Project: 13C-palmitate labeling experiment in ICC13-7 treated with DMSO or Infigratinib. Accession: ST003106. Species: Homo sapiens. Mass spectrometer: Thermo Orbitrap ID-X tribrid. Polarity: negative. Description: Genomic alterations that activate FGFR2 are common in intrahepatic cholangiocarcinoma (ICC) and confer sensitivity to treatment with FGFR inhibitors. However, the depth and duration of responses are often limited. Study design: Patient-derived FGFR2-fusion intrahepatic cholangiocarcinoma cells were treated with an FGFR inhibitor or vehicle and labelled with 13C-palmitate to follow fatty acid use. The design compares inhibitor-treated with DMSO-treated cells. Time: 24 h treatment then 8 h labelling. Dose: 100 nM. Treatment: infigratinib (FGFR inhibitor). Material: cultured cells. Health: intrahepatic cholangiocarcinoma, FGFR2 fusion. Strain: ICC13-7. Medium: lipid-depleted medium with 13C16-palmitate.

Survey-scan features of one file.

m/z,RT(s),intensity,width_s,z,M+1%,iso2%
115.004,220,2.8e5,4,-,-,-
178.051,220,2.7e5,5,-,-,-
166.018,220,1.1e5,13,-,-,-
180.058,222,1.5e5,4,-,-,-
199.170,222,9.0e4,162,-,-,-
157.123,222,8.8e4,27,-,-,-
213.078,222,8.6e4,22,-,-,-
228.127,222,8.5e4,23,-,-,-
116.929,222,1.3e6,4,1,0,-
182.013,222,1.2e6,9,-,-,-
110.976,222,4.5e5,7,-,-,-
133.051,222,1.1e5,18,-,-,-
76.970,224,1.6e6,20,-,-,-
115.004,224,2.5e5,7,1,5,-
95.980,224,1.5e5,88,-,-,-
143.108,224,1.0e5,20,-,-,-
182.013,225,1.6e6,22,-,-,-
178.051,225,3.4e5,9,-,-,-
180.058,225,3.1e5,4,-,-,-
134.895,225,2.8e5,8,-,-,-
115.040,225,2.7e5,7,-,-,-
192.067,225,2.0e5,5,-,-,-
194.906,225,1.4e5,4,-,-,-
129.019,225,1.4e5,7,-,-,-
161.914,225,1.4e5,10,-,-,-
117.929,225,1.3e5,6,-,-,-
136.892,225,9.4e4,8,-,-,-
115.076,226,4.5e5,20,-,-,-
116.928,227,9.6e5,7,-,-,-
119.071,227,4.0e5,9,-,-,-
207.069,228,1.0e6,16,-,-,-
134.895,228,4.6e5,11,-,-,-
192.067,228,1.9e5,11,-,-,-
141.924,228,1.8e5,11,-,-,-
94.981,228,1.4e5,18,-,-,-
100.986,228,1.1e5,9,-,-,-
123.989,228,9.4e4,18,-,-,-
180.058,229,3.6e5,5,1,7,-
117.929,229,2.5e5,9,-,-,-
101.061,229,2.2e5,14,-,-,-
133.051,229,1.3e5,9,-,-,-
179.054,229,8.3e4,16,-,-,-
218.103,231,1.4e6,9,-,-,-
115.040,231,4.2e5,14,-,-,-
194.906,231,1.4e5,5,-,-,-
145.051,231,9.8e4,7,-,-,-
126.905,231,8.6e4,12,-,-,-
161.914,231,1.7e5,11,-,-,-
127.076,231,1.6e5,16,-,-,-
178.051,233,7.1e5,14,-,-,-
119.071,233,4.5e5,18,-,-,-
180.058,233,3.8e5,9,1,7,-
117.929,233,2.3e5,11,-,-,-
134.047,233,1.3e5,6,-,-,-
193.054,233,1.0e5,25,-,-,-
116.929,233,9.7e4,9,-,-,-
116.929,234,7.7e5,8,-,-,-
110.976,234,5.5e5,14,-,-,-
115.004,234,2.1e5,5,-,-,-
207.069,235,7.5e5,12,-,-,-
87.045,235,2.3e5,9,-,-,-
211.061,235,1.9e5,11,1,10,-
167.071,235,1.4e5,9,-,-,-
133.051,235,1.2e5,14,1,13,-
100.986,235,1.0e5,9,-,-,-
194.906,236,1.8e5,5,-,-,-
110.976,236,1.6e5,7,-,-,-
147.066,236,1.1e5,7,-,-,-
176.043,236,9.2e4,5,-,-,-
182.013,238,4.0e5,9,-,-,-
115.076,238,3.5e5,21,-,-,-
180.058,238,1.5e5,9,-,-,-
76.970,240,1.5e6,9,-,-,-
134.895,240,4.0e5,12,-,-,-
117.929,240,2.4e5,15,-,-,-
289.102,240,2.3e5,48,-,-,-
103.040,240,2.0e5,5,-,-,-
129.056,240,1.7e5,18,-,-,-
194.906,240,1.4e5,5,-,-,-
101.061,240,1.3e5,19,-,-,-
192.067,240,1.2e5,7,-,-,-
147.066,240,1.1e5,8,-,-,-
176.043,240,1.0e5,5,-,-,-
333.091,240,1.0e5,46,1,16,-
145.051,240,9.3e4,9,-,-,-
312.172,240,8.8e4,14,-,-,-
73.030,240,8.6e4,25,-,-,-
131.071,240,8.5e4,9,-,-,-
175.043,241,7.2e5,9,1,18,-
178.051,241,5.5e5,16,-,-,-
180.058,241,2.8e5,9,-,-,-
115.004,241,2.4e5,8,-,-,-
126.905,241,1.3e5,14,-,-,-
159.066,241,1.0e5,21,-,-,-
182.013,242,6.5e5,7,-,-,-
110.976,242,5.3e5,9,1,2,-
157.051,242,1.4e5,9,-,-,-
136.892,242,1.2e5,32,-,-,-
100.986,242,9.5e4,12,-,-,-
115.040,243,5.5e5,9,-,-,-
